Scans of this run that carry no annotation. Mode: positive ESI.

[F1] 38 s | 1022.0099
50.0276 <40>
421.2306 <32>
560.8782 <31>
659.9537 <28>
664.5787 <23>
734.2575 <37>
808.6427 <23>
882.5259 <29>
943.9931 <100>
944.9961 <41>
949.9584 <30>
977.9128 <39>
986.3831 <26>
1007.9462 <38>

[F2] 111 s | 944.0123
441.3003 <53>
490.6518 <71>
533.8041 <84>
559.9598 <65>
617.7685 <82>
619.6794 <100>
627.0935 <71>
627.7366 <86>
712.9185 <90>
739.2930 <65>
803.6478 <63>
830.0292 <88>
862.9941 <55>
927.4279 <55>

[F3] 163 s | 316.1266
135.1197 <28>
141.0197 <21>
154.0170 <100>
163.0271 <42>
171.0964 <35>
186.1161 <30>
205.0831 <26>
208.1039 <30>
230.8956 <34>
236.9561 <25>
250.1149 <33>
258.0746 <42>
260.0432 <34>
278.0496 <27>

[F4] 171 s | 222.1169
103.0547 <52>
107.0590 <34>
123.0754 <36>
132.0813 <31>
135.0863 <62>
147.0675 <32>
149.0652 <31>
160.0522 <32>
164.1139 <66>
166.0471 <38>
178.0913 <32>
179.0732 <100>
193.0884 <82>
205.0687 <32>

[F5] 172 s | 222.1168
105.0722 <50>
116.8511 <21>
119.0681 <24>
121.0623 <38>
135.0801 <26>
145.0252 <21>
146.0337 <35>
149.0531 <28>
151.0792 <25>
165.0530 <36>
179.0725 <100>
205.0731 <54>
206.0799 <34>
220.0948 <27>

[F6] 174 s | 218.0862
99.0832 <22>
104.0512 <18>
118.0310 <22>
125.0739 <19>
145.0524 <18>
146.0616 <36>
148.0698 <22>
160.0769 <22>
174.0556 <44>
188.0815 <18>
202.0417 <19>
203.0549 <100>
204.0623 <42>
205.0705 <46>

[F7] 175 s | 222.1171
108.0595 <22>
120.0782 <35>
121.0647 <28>
123.0779 <30>
133.0645 <29>
134.0368 <25>
134.0603 <22>
135.0798 <53>
149.0593 <39>
164.0459 <46>
165.0569 <22>
179.0706 <100>
180.0740 <21>
193.0870 <40>

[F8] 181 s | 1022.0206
133.9814 <35>
432.0257 <48>
508.6732 <39>
510.6817 <43>
518.2114 <34>
617.1648 <43>
658.7188 <50>
659.1564 <35>
695.2846 <39>
741.6702 <46>
771.7479 <34>
797.6047 <45>
858.7075 <45>
943.9965 <100>

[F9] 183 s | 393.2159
98.9742 <20>
116.1144 <14>
121.0973 <22>
149.0240 <20>
165.0535 <16>
189.0051 <13>
189.9366 <17>
213.0336 <14>
239.9247 <16>
253.8426 <16>
290.0742 <19>
295.2017 <13>
330.9921 <20>
393.2116 <100>

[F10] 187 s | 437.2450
113.8692 <92>
140.9109 <69>
176.0203 <80>
197.9801 <80>
208.0349 <94>
217.0320 <67>
225.9353 <90>
230.9982 <69>
258.1255 <100>
281.0409 <94>
283.9378 <73>
287.3419 <96>
310.8711 <71>
352.9024 <69>

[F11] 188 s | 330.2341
79.1020 <20>
116.1063 <100>
123.1175 <44>
124.1252 <20>
130.8893 <28>
154.9097 <37>
164.9154 <25>
166.0676 <24>
188.9312 <29>
192.0710 <29>
223.8578 <32>
310.1940 <11>

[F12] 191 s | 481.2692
111.0494 <21>
150.8788 <20>
187.0674 <20>
197.9520 <22>
199.0568 <19>
204.9461 <29>
268.8246 <20>
304.0068 <20>
309.0524 <22>
312.9237 <20>
339.9706 <21>
346.9789 <26>
414.8052 <21>
481.2631 <100>

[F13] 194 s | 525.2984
141.8883 <76>
167.1595 <55>
214.9261 <65>
271.8156 <100>
296.1840 <53>
299.1921 <98>
313.2126 <76>
316.8476 <52>
316.9291 <72>
368.7995 <78>
430.3354 <81>
444.5043 <57>
461.8365 <74>
523.1890 <55>

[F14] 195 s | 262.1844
66.0268 <14>
105.0336 <100>
106.0371 <16>
107.0880 <17>
109.0972 <17>
128.9454 <14>
131.0147 <14>
140.1411 <34>
152.9542 <14>
163.0785 <34>
180.9179 <18>
194.0430 <19>
201.0675 <15>
203.9815 <20>

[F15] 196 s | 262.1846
103.9802 <11>
105.0337 <100>
117.0708 <10>
120.0942 <11>
140.1429 <18>
145.0039 <13>
163.0780 <9>
179.0782 <10>
185.1209 <14>
187.0295 <9>
188.0352 <15>
201.0473 <11>
215.0356 <12>
220.8695 <9>

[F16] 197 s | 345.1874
64.0876 <7>
68.9369 <9>
91.0834 <7>
113.9266 <8>
115.0574 <8>
120.9069 <7>
121.0649 <100>
122.0676 <24>
132.8229 <9>
133.0696 <8>
149.0962 <52>
150.0944 <14>
179.0782 <7>
224.9135 <8>

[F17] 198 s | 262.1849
90.1266 <25>
101.9485 <21>
105.0332 <100>
105.0504 <28>
106.0415 <33>
134.9438 <23>
140.1457 <35>
163.0751 <26>
166.9203 <27>
179.9714 <26>
188.0197 <22>
234.9505 <22>
247.0270 <20>
248.0290 <25>

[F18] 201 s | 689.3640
57.0656 <7>
117.0708 <7>
121.0661 <18>
122.0674 <7>
134.0759 <8>
149.0955 <100>
150.0979 <20>
179.0813 <7>
327.1683 <37>
328.1694 <11>
345.1043 <7>
345.1808 <50>
346.1870 <27>
537.0509 <8>

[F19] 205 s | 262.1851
92.0414 <7>
101.9527 <9>
105.0344 <100>
125.9325 <11>
131.9208 <7>
138.9663 <16>
140.1423 <33>
163.0221 <9>
163.0768 <22>
192.0079 <7>
199.9342 <8>
202.1127 <5>
208.8138 <6>
240.8941 <7>

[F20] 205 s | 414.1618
138.9898 <19>
153.8294 <17>
191.1099 <17>
205.0741 <26>
206.0843 <19>
220.0977 <100>
221.1024 <31>
281.9161 <18>
291.0756 <17>
310.0817 <30>
325.1005 <27>
353.1074 <31>
354.1089 <21>
365.1056 <18>

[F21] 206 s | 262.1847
46.0231 <7>
59.9503 <6>
65.9233 <6>
102.9255 <7>
104.9118 <6>
105.0346 <100>
106.0339 <8>
140.1405 <20>
141.1460 <6>
160.9858 <6>
162.1237 <7>
163.0719 <23>
164.0732 <6>
184.1095 <7>

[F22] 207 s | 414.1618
205.0731 <61>
206.0818 <37>
220.0964 <100>
221.0587 <29>
221.0970 <29>
249.0406 <29>
264.0691 <30>
265.0441 <30>
280.0727 <30>
296.0677 <29>
322.0944 <24>
323.0959 <32>
337.0560 <24>
353.0998 <66>

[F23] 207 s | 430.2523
102.0973 <39>
107.8741 <48>
123.1279 <32>
144.8936 <36>
154.0095 <35>
159.0718 <36>
160.9600 <33>
162.9000 <38>
193.0544 <36>
218.0789 <100>
236.1039 <34>
300.7779 <39>
328.0983 <37>
332.8888 <38>

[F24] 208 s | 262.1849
45.9003 <8>
46.9417 <8>
59.9718 <10>
105.0338 <100>
106.0386 <17>
115.9600 <8>
129.0696 <8>
138.1251 <8>
140.1391 <22>
145.0517 <10>
162.7958 <9>
163.0747 <17>
164.0757 <8>
243.0237 <8>

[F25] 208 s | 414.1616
179.0737 <17>
205.0478 <15>
206.0850 <16>
220.0967 <100>
293.0830 <13>
295.1004 <20>
307.0892 <16>
322.0796 <18>
323.0450 <15>
337.0721 <13>
350.0773 <14>
353.1017 <30>
365.0893 <16>
366.1012 <26>

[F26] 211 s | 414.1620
191.1189 <14>
205.0731 <37>
206.0803 <17>
219.0899 <13>
220.0967 <100>
221.1001 <18>
280.0724 <22>
295.0594 <13>
307.0599 <15>
310.0812 <15>
323.0910 <21>
350.0821 <16>
353.1007 <26>
354.1049 <12>

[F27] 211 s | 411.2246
179.0760 <13>
191.1164 <12>
205.0726 <22>
206.0807 <17>
218.0814 <15>
219.0912 <11>
220.0952 <100>
265.0805 <17>
307.0931 <15>
309.0831 <12>
323.0904 <30>
350.0707 <14>
353.1001 <41>
365.0980 <12>

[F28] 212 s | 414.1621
205.0729 <43>
206.0804 <28>
218.0815 <8>
220.0971 <100>
221.0999 <17>
275.0680 <8>
281.0832 <9>
295.0971 <10>
307.0559 <13>
308.0681 <8>
323.0901 <14>
325.1071 <11>
353.0995 <32>
354.1009 <11>

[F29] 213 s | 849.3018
209.0523 <17>
220.0982 <100>
221.0941 <15>
276.9850 <19>
332.1048 <15>
342.0251 <15>
349.6534 <16>
406.1248 <20>
436.1293 <43>
454.9122 <15>
471.9622 <16>
513.8168 <17>
525.6501 <14>
808.0087 <22>

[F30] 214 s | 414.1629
179.0700 <11>
205.0728 <36>
206.0801 <25>
220.0975 <100>
221.1015 <16>
280.0716 <13>
295.0968 <10>
306.0508 <11>
307.0626 <11>
322.0810 <10>
323.0912 <21>
324.0935 <12>
353.1015 <30>
354.1040 <9>

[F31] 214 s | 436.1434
74.9969 <18>
159.0742 <14>
185.1099 <18>
188.0405 <20>
205.0679 <34>
220.0971 <100>
221.0988 <40>
236.0621 <15>
275.0704 <16>
285.8727 <17>
340.2716 <14>
364.2156 <18>
391.2616 <18>
394.7534 <27>

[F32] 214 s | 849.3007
79.9290 <11>
190.0655 <10>
205.0779 <13>
208.8825 <16>
218.0594 <11>
220.0962 <100>
221.0992 <19>
252.8574 <11>
375.6805 <11>
378.1302 <14>
406.1291 <11>
436.1325 <55>
437.1386 <17>
808.0000 <18>

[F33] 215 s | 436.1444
57.0490 <13>
62.0048 <15>
62.0267 <17>
116.9911 <14>
150.9155 <15>
176.0705 <15>
177.0702 <16>
196.1724 <12>
205.0705 <19>
206.0827 <13>
220.0970 <100>
221.0990 <55>
378.8854 <16>
391.0982 <13>

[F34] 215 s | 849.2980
217.0456 <6>
220.0965 <100>
221.1002 <19>
406.1288 <9>
436.1354 <27>
437.1356 <10>

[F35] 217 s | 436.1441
53.0131 <4>
118.1002 <4>
124.8381 <5>
160.9271 <5>
177.0605 <5>
204.8977 <4>
205.0737 <24>
206.0758 <5>
220.0965 <100>
221.1005 <26>
223.1052 <5>
231.8945 <5>

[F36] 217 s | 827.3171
179.0695 <4>
206.0810 <5>
220.0954 <73>
221.1010 <9>
323.0885 <4>
350.0756 <6>
353.1016 <21>
354.1025 <5>
365.0998 <7>
414.1551 <100>
415.1574 <20>

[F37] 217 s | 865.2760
217.0467 <21>
220.0962 <67>
221.1060 <32>
327.8856 <17>
422.1829 <22>
437.1247 <18>
452.0005 <29>
452.1089 <100>
453.1096 <24>
453.1437 <18>
514.9318 <17>
589.7625 <17>
625.6984 <21>
700.7690 <17>

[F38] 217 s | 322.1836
104.0492 <12>
109.9594 <9>
116.9437 <9>
120.9221 <10>
121.0659 <100>
122.0695 <11>
134.0620 <11>
137.9942 <13>
142.0140 <13>
146.0603 <9>
149.0930 <70>
163.0778 <12>
179.9580 <12>
300.8745 <13>

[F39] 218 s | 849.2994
220.0972 <100>
221.1001 <15>
406.1229 <10>
436.1372 <26>
437.1381 <8>

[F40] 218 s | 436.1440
55.0494 <7>
123.1184 <7>
135.1149 <8>
205.0720 <31>
206.0802 <12>
218.9214 <7>
220.0955 <100>
220.1659 <8>
221.0981 <13>
250.8360 <8>
283.1267 <8>
317.0708 <10>
332.2607 <7>
349.8432 <7>

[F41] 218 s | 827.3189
169.1364 <20>
219.0956 <20>
220.0990 <100>
221.1071 <22>
222.1049 <20>
307.0962 <22>
350.0747 <17>
353.0946 <23>
354.0935 <25>
365.0974 <22>
414.1522 <76>
415.1504 <55>
489.2197 <22>
541.8674 <19>

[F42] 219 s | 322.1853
121.0636 <100>
124.1253 <47>
153.0673 <12>
198.9726 <38>
225.1701 <57>
255.1120 <44>
260.0862 <16>
277.9133 <51>
295.2017 <45>

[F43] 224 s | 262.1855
50.0403 <4>
89.0697 <4>
95.0499 <5>
98.1108 <5>
105.0342 <100>
138.9825 <5>
140.1443 <18>
141.1425 <4>
163.0753 <20>
196.9284 <5>
236.9007 <4>

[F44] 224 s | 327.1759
109.0471 <14>
117.0707 <10>
119.0928 <10>
121.0650 <100>
122.0668 <19>
141.0172 <13>
149.0968 <83>
149.1431 <10>
150.1023 <12>
151.1013 <10>
157.0150 <11>
161.0811 <14>
162.0475 <10>
264.1267 <11>

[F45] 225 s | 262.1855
105.0341 <100>
106.0357 <6>
140.1434 <24>
141.1468 <5>
163.0742 <18>

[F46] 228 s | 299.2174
103.0588 <44>
107.0714 <55>
121.0667 <64>
183.1116 <53>
184.1041 <100>
185.1208 <51>
198.1230 <44>
199.1272 <40>
205.9361 <58>
219.0217 <53>
227.0676 <47>
256.2043 <44>
297.1405 <47>
299.2131 <48>

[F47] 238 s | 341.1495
109.1386 <14>
128.0472 <17>
130.0652 <100>
131.0705 <20>
139.0318 <21>
145.0996 <18>
151.8508 <21>
169.0638 <16>
194.0726 <60>
194.9309 <21>
196.0571 <17>
213.9495 <16>
217.9885 <21>
266.1099 <15>

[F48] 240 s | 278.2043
54.9741 <28>
98.0950 <75>
99.0950 <29>
103.0526 <33>
111.0681 <100>
120.0482 <32>
127.1479 <36>
136.1091 <26>
137.0811 <81>
138.0946 <55>
149.0264 <37>
152.1050 <50>
206.1473 <32>
276.1880 <39>

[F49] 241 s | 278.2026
107.1310 <15>
111.0693 <100>
138.0878 <16>
150.9202 <18>
150.9520 <14>
152.1043 <28>
154.9843 <16>
156.1756 <17>
161.0002 <15>
168.1747 <15>
192.9740 <15>
245.1067 <14>
245.8801 <17>
263.1750 <18>

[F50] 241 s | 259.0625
53.8919 <10>
98.0575 <10>
125.0169 <13>
133.0292 <8>
142.1586 <10>
181.0784 <45>
188.0267 <8>
202.0254 <22>
209.0721 <27>
210.0783 <100>
230.0246 <50>
244.1261 <8>
245.0450 <76>
245.1316 <8>

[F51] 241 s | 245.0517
108.9827 <22>
128.0675 <22>
148.0852 <18>
154.0710 <16>
161.1139 <16>
181.0741 <25>
184.0633 <19>
185.0691 <21>
200.8776 <18>
209.0703 <30>
210.0759 <100>
212.0643 <23>
230.0198 <44>
232.0143 <24>

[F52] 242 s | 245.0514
65.0471 <17>
111.9995 <22>
125.0139 <23>
146.0338 <20>
167.0154 <17>
172.9968 <19>
181.0794 <41>
182.0735 <17>
203.0132 <16>
208.0431 <20>
209.0717 <17>
210.0770 <58>
211.0868 <19>
245.0484 <100>

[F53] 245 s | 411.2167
95.0848 <12>
96.0826 <10>
110.0909 <11>
142.1226 <100>
170.1539 <64>
171.1585 <11>
208.1324 <12>
253.0789 <10>
254.0640 <29>
255.0649 <12>
279.1559 <10>
322.1013 <12>
341.2195 <10>
359.2606 <11>

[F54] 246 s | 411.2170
67.0218 <8>
117.8948 <6>
124.1119 <7>
135.1288 <6>
142.1229 <100>
143.1253 <17>
161.8348 <6>
170.1545 <51>
171.1629 <9>
212.0518 <9>
222.0901 <9>
240.0792 <13>
254.0650 <19>
323.2207 <13>

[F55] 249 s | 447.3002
152.0621 <20>
159.1071 <16>
207.0574 <16>
236.0442 <17>
268.1565 <16>
274.0057 <22>
297.0345 <17>
317.0180 <16>
325.9355 <20>
335.0751 <18>
346.8533 <18>
370.6943 <19>
397.9874 <20>
447.2969 <100>

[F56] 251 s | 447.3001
139.1047 <72>
149.0971 <75>
158.0969 <54>
185.0234 <52>
235.0116 <59>
251.1073 <56>
271.9536 <79>
288.8893 <100>
308.9198 <72>
327.2158 <63>
331.9454 <83>
354.0851 <58>
354.8833 <56>
360.9151 <68>

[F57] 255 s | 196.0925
128.0623 <76>
138.9595 <66>
146.1036 <82>
154.9990 <55>
156.9702 <69>
166.0420 <100>
166.0754 <58>
174.9762 <52>
175.9622 <63>
194.1039 <28>

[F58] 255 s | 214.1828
115.0489 <55>
116.9330 <43>
118.9474 <32>
126.9978 <39>
127.0157 <19>
132.0441 <33>
157.1024 <55>
167.9401 <47>
170.0929 <35>
171.1093 <100>
184.1067 <54>

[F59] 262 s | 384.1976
91.0567 <19>
99.0396 <18>
103.1033 <20>
108.0602 <21>
119.0517 <19>
121.0656 <100>
122.0696 <31>
134.0598 <17>
147.1206 <18>
149.0970 <41>
152.0055 <16>
179.0062 <17>
187.9505 <19>
310.9449 <19>

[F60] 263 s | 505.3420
121.0689 <98>
149.0169 <72>
272.1898 <81>
275.9824 <75>
285.9974 <74>
288.8182 <100>
318.2202 <81>
341.2343 <66>
386.1763 <70>
389.0917 <89>
405.8875 <83>
412.7933 <85>
413.8129 <87>
466.0721 <70>

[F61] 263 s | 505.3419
134.0644 <9>
160.9272 <10>
203.1069 <10>
234.0850 <12>
248.0166 <11>
257.1450 <12>
280.2575 <10>
326.6975 <11>
332.8562 <10>
353.1345 <9>
404.0892 <9>
406.1563 <12>
429.3081 <10>
505.3346 <100>

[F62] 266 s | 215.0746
76.0850 <19>
103.0528 <21>
105.0362 <31>
106.0380 <19>
108.0250 <21>
115.0556 <22>
119.0473 <35>
128.0650 <48>
148.0523 <100>
149.0577 <34>
156.0827 <20>
159.0818 <21>
174.0797 <24>
176.0449 <54>

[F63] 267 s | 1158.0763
234.1580 <22>
237.0529 <40>
238.0603 <24>
489.5721 <22>
566.9943 <22>
569.7369 <23>
781.7993 <24>
868.7626 <21>
907.5577 <21>
943.9905 <100>
944.0912 <23>
944.6722 <22>
945.0081 <24>
945.0760 <21>

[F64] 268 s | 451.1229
90.0323 <9>
90.9012 <10>
98.9744 <10>
159.1246 <10>
235.9310 <11>
236.1634 <9>
236.9808 <9>
237.0518 <100>
238.0508 <25>
239.0603 <9>
255.0638 <10>
275.0246 <9>
311.0329 <9>
326.9964 <9>

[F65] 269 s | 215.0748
91.0553 <11>
103.0553 <9>
105.0371 <5>
115.0555 <10>
119.0483 <5>
120.0564 <11>
128.0646 <5>
141.0701 <7>
144.0563 <5>
148.0525 <100>
149.0544 <13>
159.0800 <4>
176.0462 <33>
177.0529 <8>

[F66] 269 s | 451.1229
94.0377 <8>
141.0620 <8>
155.8027 <8>
204.8833 <8>
224.0335 <10>
237.0513 <100>
237.1151 <11>
238.0545 <21>
239.0542 <15>
255.0651 <12>
289.0750 <10>
310.9094 <8>
356.3840 <10>
357.0005 <8>

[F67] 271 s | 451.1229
149.0945 <12>
171.9224 <13>
185.0340 <13>
187.0765 <12>
189.1282 <12>
237.0528 <100>
237.0998 <12>
237.1239 <13>
238.0579 <25>
255.0665 <29>
262.0541 <14>
274.8459 <12>
285.0555 <12>
400.3924 <13>

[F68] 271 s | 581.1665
97.0648 <20>
180.0139 <17>
195.0398 <19>
210.1212 <24>
237.0557 <21>
272.1305 <17>
285.8524 <21>
290.1521 <20>
367.0946 <100>
368.0934 <30>
412.8778 <17>
416.2697 <19>
426.2696 <19>
445.9696 <18>

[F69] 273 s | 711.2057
152.9542 <8>
191.2116 <8>
192.9218 <9>
209.9282 <9>
214.1100 <8>
274.8958 <10>
337.9080 <8>
363.1115 <10>
365.1167 <9>
367.0946 <100>
368.0984 <23>
369.1110 <9>
505.1648 <9>
514.7876 <9>

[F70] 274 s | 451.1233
140.1395 <5>
144.0230 <5>
163.8694 <5>
170.0743 <8>
184.0474 <5>
185.9749 <5>
202.8291 <5>
209.0224 <5>
234.8073 <5>
237.0518 <100>
238.0552 <15>
242.0692 <6>
243.0487 <5>
255.0641 <10>

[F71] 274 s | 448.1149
134.0115 <37>
161.0561 <43>
174.0929 <52>
204.0981 <47>
215.0717 <35>
230.9168 <43>
237.0521 <87>
238.0543 <100>
283.1438 <53>
287.9970 <36>
298.0643 <39>
303.1714 <50>
334.0193 <37>
366.9827 <49>

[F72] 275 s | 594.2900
53.0378 <6>
141.9715 <6>
217.0704 <5>
248.0732 <6>
250.1774 <100>
251.1823 <14>
252.1873 <6>
308.0600 <6>
308.1404 <5>
313.1496 <6>
366.4454 <6>
367.0930 <19>
367.1354 <7>
592.2599 <6>

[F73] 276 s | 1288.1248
195.0358 <8>
204.0755 <7>
250.1654 <7>
251.1800 <8>
326.1260 <7>
367.0919 <100>
368.0924 <36>
369.0908 <14>
416.2665 <7>
506.0289 <7>
777.9983 <7>
851.8403 <8>
943.9627 <12>
1014.3207 <8>

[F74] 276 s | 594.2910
132.8528 <5>
164.9489 <6>
181.1134 <4>
198.1063 <4>
234.7554 <4>
247.9258 <5>
248.2361 <5>
249.1463 <6>
250.1765 <100>
251.1787 <16>
367.0918 <12>
397.0071 <6>
437.9078 <5>
459.2016 <4>

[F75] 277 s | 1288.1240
195.0507 <12>
201.0501 <10>
251.1768 <9>
277.0449 <10>
308.1717 <9>
327.0683 <9>
348.6756 <9>
361.9444 <12>
367.0924 <100>
367.8945 <9>
368.0963 <20>
643.8862 <10>
874.7334 <10>
944.9935 <10>

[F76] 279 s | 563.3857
123.1207 <59>
213.1152 <100>
293.0993 <60>
302.0116 <75>
314.1787 <77>
330.2036 <60>
339.2924 <55>
345.9715 <67>
369.2815 <68>
445.4912 <59>
482.5298 <71>
485.3100 <64>
547.9586 <57>
561.3406 <55>

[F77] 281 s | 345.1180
105.0327 <34>
115.0552 <37>
145.0653 <100>
173.0576 <28>
229.1000 <33>
240.2300 <25>
252.0902 <30>
253.1015 <37>
254.1054 <29>
255.0838 <28>
257.0875 <38>
281.0965 <40>
284.0815 <40>
312.0746 <53>

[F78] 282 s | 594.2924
109.9909 <16>
149.0316 <13>
250.0712 <13>
250.1118 <11>
250.1778 <100>
251.1296 <15>
251.1830 <14>
283.1238 <15>
298.1331 <12>
383.0619 <12>
443.2553 <11>
446.5381 <13>
447.1776 <12>
447.7460 <12>

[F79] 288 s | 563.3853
119.0104 <85>
139.0788 <71>
167.0386 <92>
195.9828 <71>
216.1299 <75>
294.6856 <75>
350.1559 <75>
354.0250 <75>
366.7689 <100>
461.8108 <77>
477.1713 <85>
484.7880 <85>
530.6357 <79>
554.7814 <73>

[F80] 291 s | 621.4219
203.1351 <24>
214.1156 <43>
265.9120 <23>
298.8788 <23>
338.8962 <23>
361.2363 <25>
368.3294 <27>
372.7621 <28>
377.8322 <26>
382.8159 <25>
397.1891 <30>
442.0695 <24>
619.8771 <25>
621.4208 <100>

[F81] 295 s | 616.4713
133.9791 <100>
164.0018 <67>
164.0783 <78>
175.1184 <94>
213.9119 <67>
217.0526 <67>
225.1492 <67>
251.0914 <86>
290.9225 <67>
315.1176 <78>
340.9550 <71>
404.9537 <78>
465.2346 <75>
513.8124 <82>

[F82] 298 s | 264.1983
105.0322 <46>
145.8536 <28>
180.0786 <28>
190.0648 <38>
190.9146 <26>
205.0755 <47>
206.0828 <100>
208.0799 <48>
208.1241 <29>
219.0890 <44>
234.0787 <29>
235.0868 <60>
237.0972 <30>
262.0733 <39>

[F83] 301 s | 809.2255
220.8429 <24>
285.0618 <100>
286.0624 <33>
298.1639 <18>
303.0778 <24>
448.9847 <23>
456.7270 <21>
470.9619 <26>
487.6674 <26>
600.8053 <23>
650.3820 <24>
664.2971 <21>
738.9739 <23>
747.6450 <20>

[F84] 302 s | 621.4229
128.9521 <30>
171.0990 <36>
238.9640 <34>
264.0785 <34>
357.9380 <38>
381.1087 <34>
383.8840 <31>
471.2297 <32>
546.7480 <34>
559.2112 <33>
579.8290 <36>
619.3772 <71>
619.4098 <100>
621.4229 <79>

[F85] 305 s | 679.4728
107.9671 <77>
224.9492 <74>
242.0691 <100>
302.9946 <100>
313.8647 <87>
361.2214 <74>
368.7805 <74>
385.4453 <75>
519.8893 <77>
526.4309 <91>
539.1700 <83>
624.9969 <89>
632.3226 <74>
677.5405 <74>

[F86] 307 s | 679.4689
260.9538 <7>
323.9227 <6>
333.1977 <6>
335.3956 <9>
399.1554 <7>
437.2000 <7>
475.2693 <6>
477.2369 <7>
490.0745 <9>
542.8551 <6>
565.7536 <7>
594.7518 <6>
675.9409 <6>
679.4597 <100>

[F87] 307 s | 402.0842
90.0624 <19>
91.9955 <19>
107.1395 <24>
119.0821 <19>
140.0240 <100>
141.0309 <56>
142.0194 <62>
144.0254 <20>
210.0753 <20>
247.0553 <21>
253.8651 <19>
263.0556 <23>
265.0594 <31>
359.2451 <19>

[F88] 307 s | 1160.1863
172.0375 <35>
237.1759 <37>
239.1585 <100>
241.1720 <33>
254.1125 <44>
288.9164 <35>
401.8799 <26>
487.8960 <35>
889.9447 <30>
893.0790 <28>
903.2582 <32>
943.9984 <83>
944.9664 <29>
1024.9016 <26>

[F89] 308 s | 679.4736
156.9530 <90>
252.0010 <100>
273.1862 <89>
339.1975 <77>
357.1859 <75>
409.8716 <85>
429.2695 <79>
437.0757 <80>
482.8803 <84>
511.3171 <75>
559.1368 <77>
566.9337 <93>
595.4615 <77>
632.3236 <82>

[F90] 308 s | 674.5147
154.1012 <70>
158.9993 <98>
331.2139 <80>
333.9070 <78>
346.1645 <80>
377.0753 <72>
391.9360 <68>
424.7887 <86>
431.1706 <68>
437.1993 <78>
503.7977 <100>
520.7891 <78>
546.4975 <98>
652.5927 <88>

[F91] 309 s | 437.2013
135.1163 <92>
189.0055 <81>
195.0370 <83>
203.0618 <85>
206.9859 <81>
220.0836 <92>
233.8873 <83>
235.0058 <96>
303.1147 <81>
306.2881 <79>
317.7841 <85>
325.0344 <100>
347.3615 <90>
394.2482 <83>

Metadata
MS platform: maXis
Run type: standard
Extract: methanol
Dose: 10 µM
Dataset: NIH Pharmacologically Active Library
